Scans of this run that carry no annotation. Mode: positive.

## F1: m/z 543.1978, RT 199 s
strong (>30%): 188.071 205.097
medium (5-30%): 147.044 163.039 333.701
weak (<5%): 146.060 420.962

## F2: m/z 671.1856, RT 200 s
strong (>30%): 333.086 351.096
medium (5-30%): 158.997 177.007 213.043 231.055 255.054 273.065 317.122 333.671 420.873 437.078 671.183
weak (<5%): 74.883 82.930 102.084 249.062 270.979 458.013

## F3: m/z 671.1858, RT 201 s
strong (>30%): 333.086 351.097
medium (5-30%): 158.997 213.043 231.056 249.065 255.055 273.064 291.073 317.122 437.076 671.189
weak (<5%): 101.038 131.142 147.044 170.999 474.978 590.628

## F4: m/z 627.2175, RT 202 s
strong (>30%): 303.050 351.096
medium (5-30%): 255.054 273.065 333.086 393.108 465.104 627.217
weak (<5%): 85.029 158.997 231.055

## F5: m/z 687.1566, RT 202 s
strong (>30%): 277.001 349.058
medium (5-30%): 147.044 234.990 289.036 333.086 333.701 351.096 367.069
weak (<5%): 255.055 333.741 606.286

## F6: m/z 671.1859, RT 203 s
strong (>30%): 333.086 351.096
medium (5-30%): 82.928 147.044 158.997 173.903 205.194 215.920 226.789 231.054 236.089 255.054 273.064 297.051 327.825 333.687 333.725 350.832 381.728 407.830 420.945 437.071 440.220 457.763 645.360

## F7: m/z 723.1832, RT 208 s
strong (>30%): 367.071
medium (5-30%): 109.967 122.134 147.045 157.943 180.869 271.005 333.674 333.713 385.043 396.085 575.921
weak (<5%): 66.007 85.948 134.093 167.062

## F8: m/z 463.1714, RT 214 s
strong (>30%): 165.055 317.102
medium (5-30%): 123.044 147.076 205.047 266.077
weak (<5%): 130.050 147.044 267.084

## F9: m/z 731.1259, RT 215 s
strong (>30%): 147.044 393.025
medium (5-30%): 148.047 199.977 218.974 259.976 287.000 303.086 321.096 329.011 333.006 347.023 357.005 365.006 367.043 375.014 411.037 539.064
weak (<5%): 104.015 275.088 366.036 371.170 386.370 521.054 639.945

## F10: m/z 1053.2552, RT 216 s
strong (>30%): 413.076 697.144 715.154
medium (5-30%): 147.044 333.030 377.054 395.065 507.083 515.088 523.095 533.097 541.102 551.108 569.117
weak (<5%): 239.025 331.050 349.059 359.044 489.070

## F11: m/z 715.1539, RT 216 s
strong (>30%): 147.044 395.063 413.075
medium (5-30%): 109.077 239.022 257.036 289.040 307.049 315.017 315.054 331.049 333.029 333.065 333.694 359.045 377.055 377.093 448.832 523.091 541.103 670.428 697.142 715.151

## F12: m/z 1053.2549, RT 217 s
strong (>30%): 413.076 697.144 715.154
medium (5-30%): 147.044 333.028 359.043 377.053 395.065 523.089 533.097 541.102 551.107 569.116
weak (<5%): 239.022 315.017 489.071 491.087 507.083 515.084 679.134

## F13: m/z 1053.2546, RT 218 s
strong (>30%): 413.076 697.145 715.155
medium (5-30%): 147.044 377.054 395.065 523.092 541.102 551.106 569.119
weak (<5%): 239.023 331.050 333.028 349.060 359.044 489.062 507.080 515.085 533.096

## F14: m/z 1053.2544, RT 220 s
strong (>30%): 413.076 697.144 715.155
medium (5-30%): 147.044 331.047 333.028 359.042 377.053 395.065 507.083 523.092 533.100 541.103 551.107 569.119
weak (<5%): 307.049 315.018 349.059 463.089 489.067 491.084 515.088

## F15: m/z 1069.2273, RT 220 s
strong (>30%): 147.044 375.016 393.027 411.037 539.064 695.106
medium (5-30%): 119.049 287.000 303.086 305.012 321.097 329.011 333.006 347.021 357.005 365.014 367.042 383.023 521.055 531.060 549.073 557.077 567.078 713.120 731.147
weak (<5%): 148.047 288.979 330.990

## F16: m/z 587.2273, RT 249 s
strong (>30%): 147.044
medium (5-30%): 457.164 569.215
weak (<5%): 218.081 261.126 309.097 380.136

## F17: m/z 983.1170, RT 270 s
strong (>30%): 416.990 659.012
medium (5-30%): 374.982 428.988 440.991 452.990 519.022
weak (<5%): 392.990 447.002 658.009

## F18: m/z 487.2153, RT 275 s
strong (>30%): 487.214
medium (5-30%): 185.042 325.032
weak (<5%): 70.900 118.022 284.167 324.024 325.067 333.081 335.096 397.094 441.121

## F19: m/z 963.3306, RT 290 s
strong (>30%): 751.260 783.287
medium (5-30%): 138.092 166.087 608.166 626.178 640.199 658.202 733.253 779.253 931.303
weak (<5%): 435.125 582.188 610.187 707.272

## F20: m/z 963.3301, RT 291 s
strong (>30%): 751.261 783.288
medium (5-30%): 138.091 608.170 626.177 640.192 658.200 733.251 779.256 783.149 931.299
weak (<5%): 122.017 142.814 168.152 297.121 506.668 513.065 532.477 535.685 707.275 761.243 811.285 887.310

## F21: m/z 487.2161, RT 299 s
strong (>30%): 325.162 487.210
medium (5-30%): 185.043 333.719 333.754 333.788
weak (<5%): 108.148 117.946 218.149 325.034 448.311

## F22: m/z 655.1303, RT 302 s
strong (>30%): 163.039 273.039
medium (5-30%): 301.035
weak (<5%): 302.042 333.677 333.714 463.066

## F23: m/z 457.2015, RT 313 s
strong (>30%): 149.075 179.070 261.127
medium (5-30%): 327.138 457.199
weak (<5%): 131.064 279.137

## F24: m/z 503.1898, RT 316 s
strong (>30%): 503.188
medium (5-30%): 123.117 137.060 274.860 341.136 365.088
weak (<5%): 189.164

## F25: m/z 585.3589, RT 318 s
strong (>30%): 415.100 423.178 585.360
medium (5-30%): 253.047 333.774 467.257
weak (<5%): 185.043 193.120 333.739 423.237

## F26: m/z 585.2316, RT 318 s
strong (>30%): 423.178 585.229
medium (5-30%): 253.048 415.100
weak (<5%): 185.042 193.119

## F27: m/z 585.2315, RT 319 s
strong (>30%): 423.178 585.231
medium (5-30%): 253.047 415.100
weak (<5%): 193.120

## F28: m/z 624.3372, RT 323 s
strong (>30%): 624.336
medium (5-30%): 333.768 333.808 348.215 414.208 510.271
weak (<5%): 67.906 228.158 346.967 534.555

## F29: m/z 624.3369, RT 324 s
strong (>30%): 624.337
medium (5-30%): 82.927 173.014 333.754 333.794 348.215 378.309 414.210

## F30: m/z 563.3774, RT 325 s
strong (>30%): 177.088 207.099 223.131 253.141 365.214 383.224
medium (5-30%): 193.120 283.151 299.182 329.191 335.203 347.204 369.225 401.235 425.231 443.245 455.246 475.215
weak (<5%): 76.903 199.234 243.151 256.979 528.523

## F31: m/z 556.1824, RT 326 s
strong (>30%): 273.040 301.034
medium (5-30%): 50.046 165.055 182.081 302.042 333.679 333.714 391.081 420.976 429.013 482.111 496.777

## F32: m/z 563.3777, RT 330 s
strong (>30%): 177.089 207.099 223.130 253.141 383.225
medium (5-30%): 131.107 190.973 193.119 283.151 299.182 329.193 335.201 347.202 365.214 369.225 401.237 412.360
weak (<5%): 63.055 67.023

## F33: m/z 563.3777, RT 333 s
strong (>30%): 177.088 207.099 223.130 253.141
medium (5-30%): 193.120 211.216 263.059 283.150 315.012 329.195 333.752 333.790 369.225 421.040 427.904 527.844

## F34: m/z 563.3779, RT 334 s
strong (>30%): 177.089 207.099 223.131 253.141 283.151
medium (5-30%): 74.997 193.120 329.057 329.194 333.773 344.688 553.066
weak (<5%): 78.970 131.037

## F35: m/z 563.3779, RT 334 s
strong (>30%): 177.088 207.099 223.131 253.141
medium (5-30%): 193.119 283.151 329.193 333.783 333.848
weak (<5%): 70.104 433.525

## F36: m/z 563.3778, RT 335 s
strong (>30%): 177.088 207.099 223.130 253.141
medium (5-30%): 82.925 131.107 193.122 267.986 283.151 299.181 329.193 333.741 333.778 333.834 335.203 365.213 383.221
weak (<5%): 111.857 198.954

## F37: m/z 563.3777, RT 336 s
strong (>30%): 177.088 207.099 223.130 253.141
medium (5-30%): 84.966 193.120 283.151 329.194 333.760 333.801 333.880 335.203 365.212
weak (<5%): 131.107

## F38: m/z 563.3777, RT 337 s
strong (>30%): 177.089 207.099 223.130 253.141
medium (5-30%): 74.993 193.120 271.060 283.151 329.193 333.782 383.224 442.897
weak (<5%): 110.936 113.871 324.229 325.066 339.094

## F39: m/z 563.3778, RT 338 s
strong (>30%): 177.088 207.099 223.130 253.141
medium (5-30%): 193.120 212.072 283.152 323.858 329.193 335.203
weak (<5%): 54.035 83.878

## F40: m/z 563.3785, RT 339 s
strong (>30%): 177.088 207.099 223.130 253.141
medium (5-30%): 193.120 283.152 290.813 329.193 332.175 333.766 333.801 333.892 369.222 383.221 398.382 410.479
weak (<5%): 283.125 301.160 333.824 509.734

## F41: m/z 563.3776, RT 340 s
strong (>30%): 177.088 207.099 223.130 253.141
medium (5-30%): 85.029 193.120 251.125 283.151 299.184 329.194 389.077
weak (<5%): 64.919 326.793 369.223 402.461

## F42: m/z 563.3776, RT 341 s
strong (>30%): 177.089 207.099 223.130 253.141
medium (5-30%): 120.899 193.120 283.151 299.182 329.194 333.762 333.804 369.224

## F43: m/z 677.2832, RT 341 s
strong (>30%): 301.119 319.129
medium (5-30%): 204.066 337.140 659.274
weak (<5%): 259.109 309.123

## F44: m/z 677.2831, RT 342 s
strong (>30%): 301.119 319.129
medium (5-30%): 204.066 259.107 337.140
weak (<5%): 174.075 248.867 302.051 309.122 318.768 468.833 491.856 523.815 647.875 659.265 677.273

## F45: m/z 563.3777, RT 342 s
strong (>30%): 177.089 207.099 223.131 253.141
medium (5-30%): 82.920 193.120 283.151 329.193 333.757 333.800 335.203 353.216 365.211 369.225 371.220 383.223 401.237
weak (<5%): 97.972 126.124 190.896 413.395 441.958

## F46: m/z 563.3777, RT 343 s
strong (>30%): 177.089 207.099 223.130 253.141 283.151
medium (5-30%): 193.119 299.183 329.193 333.779 333.820 333.844 335.202 353.214 365.214 383.222
weak (<5%): 139.944 151.964 535.357

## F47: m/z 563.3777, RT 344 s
strong (>30%): 177.088 207.099 223.130 253.141
medium (5-30%): 82.927 193.120 283.151 329.193 333.787 345.060
weak (<5%): 107.041 123.084 139.022 144.166 161.014 243.136 257.805

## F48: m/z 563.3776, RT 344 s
strong (>30%): 177.088 207.099 223.130 253.141
medium (5-30%): 193.119 283.152 329.194 333.756 333.790 333.832 333.842 369.223 408.003

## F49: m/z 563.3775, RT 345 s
strong (>30%): 177.088 207.099 223.130 253.141
medium (5-30%): 193.120 283.151 329.193 333.760 333.804 550.177
weak (<5%): 60.976 82.982 390.242

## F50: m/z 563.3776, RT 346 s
strong (>30%): 177.088 207.099 223.131 253.141
medium (5-30%): 193.120 283.151 329.192
weak (<5%): 57.997 66.993 197.116 387.223 528.957

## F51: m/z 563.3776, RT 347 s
strong (>30%): 177.088 207.099 223.130 253.141
medium (5-30%): 193.120 283.151 329.193 333.777
weak (<5%): 60.921 69.035 71.062 157.100 299.183 333.843 451.416

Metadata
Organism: Hypericum perforatum
Acquired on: Orbitrap Fusion
Run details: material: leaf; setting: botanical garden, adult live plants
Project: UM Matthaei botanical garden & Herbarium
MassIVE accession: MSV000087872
